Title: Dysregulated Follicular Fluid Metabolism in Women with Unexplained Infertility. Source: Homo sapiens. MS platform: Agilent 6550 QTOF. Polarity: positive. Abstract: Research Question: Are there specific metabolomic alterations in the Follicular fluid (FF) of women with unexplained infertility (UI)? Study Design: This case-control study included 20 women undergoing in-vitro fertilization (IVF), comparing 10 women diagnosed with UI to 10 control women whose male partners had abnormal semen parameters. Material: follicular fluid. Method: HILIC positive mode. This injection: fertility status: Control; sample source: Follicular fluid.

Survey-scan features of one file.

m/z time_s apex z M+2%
760.629 449 2.8e3 - -
378.166 449 2.6e3 - -
375.257 449 2.4e3 - -
532.431 449 2.1e3 - -
198.140 449 2.0e3 - -
176.102 453 7.2e3 - -
113.070 453 4.9e3 - -
319.132 453 3.4e3 - -
134.070 453 2.1e3 - -
251.082 457 2.7e3 - -
209.138 457 2.4e3 - -
303.182 457 2.4e3 - -
284.328 457 2.3e3 - -
515.408 460 2.4e3 - -
370.199 460 2.0e3 - -
216.085 465 5.9e3 - -
344.130 465 5.6e3 - -
202.225 465 4.3e3 - -
171.075 465 3.2e3 - -
141.064 465 3.1e3 - -
194.083 465 3.0e3 - -
205.083 465 2.7e3 - -
680.473 465 2.3e3 - -
524.283 465 2.0e3 - -
244.126 468 6.8e3 - -
188.090 468 4.8e3 - -
236.094 468 3.2e3 - -
341.136 472 3.8e3 - -
326.125 472 3.4e3 - -
347.139 472 2.7e3 - -
301.122 472 2.2e3 - -
170.089 472 2.1e3 - -
254.074 472 2.0e3 - -
471.088 472 1.9e3 - -
281.029 476 2.8e3 - -
136.085 476 2.4e3 - -
647.111 480 7.2e3 - -
543.128 480 5.6e3 - -
273.104 480 5.4e3 - -
522.199 480 4.0e3 - -
